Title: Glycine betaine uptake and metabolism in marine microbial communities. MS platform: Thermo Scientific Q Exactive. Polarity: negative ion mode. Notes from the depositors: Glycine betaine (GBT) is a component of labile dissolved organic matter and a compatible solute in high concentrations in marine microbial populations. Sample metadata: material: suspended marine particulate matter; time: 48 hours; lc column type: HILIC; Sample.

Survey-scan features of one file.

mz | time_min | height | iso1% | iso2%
131.070 | 2.54 | 5.4e5 | - | -
61.017 | 2.54 | 2.9e5 | - | -
99.925 | 2.55 | 1.3e5 | - | -
118.040 | 2.57 | 6.1e5 | - | -
216.089 | 2.57 | 2.4e5 | - | -
187.062 | 2.57 | 1.9e5 | - | -
203.093 | 2.57 | 1.1e5 | - | -
60.982 | 2.59 | 8.9e5 | - | -
99.019 | 2.59 | 4.9e5 | - | -
149.046 | 2.59 | 2.3e5 | - | -
60.973 | 2.59 | 1.5e5 | - | -
133.040 | 2.59 | 1.4e5 | - | -
183.067 | 2.59 | 1.3e5 | - | -
135.044 | 2.60 | 2.6e5 | - | -
227.926 | 2.60 | 2.2e5 | - | -
134.894 | 2.60 | 9.9e4 | - | -
213.073 | 2.62 | 1.8e5 | - | -
108.019 | 2.63 | 2.4e5 | - | -
60.869 | 2.65 | 8.1e5 | - | -
61.027 | 2.66 | 3.4e5 | - | -
157.086 | 2.66 | 2.4e5 | - | -
74.989 | 2.68 | 7.0e5 | - | -
93.000 | 2.68 | 5.2e5 | - | -
92.020 | 2.68 | 4.8e5 | - | -
93.018 | 2.68 | 4.2e5 | - | -
167.087 | 2.68 | 3.4e5 | - | -
451.329 | 2.69 | 9.2e5 | - | -
486.922 | 2.69 | 9.2e5 | - | -
564.413 | 2.69 | 7.8e5 | - | -
96.959 | 2.69 | 6.8e5 | - | -
513.330 | 2.69 | 5.5e5 | - | -
488.920 | 2.69 | 5.3e5 | - | -
514.324 | 2.69 | 5.2e5 | - | -
338.245 | 2.69 | 5.1e5 | - | -
143.070 | 2.69 | 2.7e5 | - | -
136.069 | 2.69 | 1.9e5 | - | -
159.102 | 2.71 | 6.3e5 | - | -
484.924 | 2.71 | 5.1e5 | - | -
312.171 | 2.71 | 3.9e5 | - | -
243.160 | 2.71 | 3.6e5 | - | -
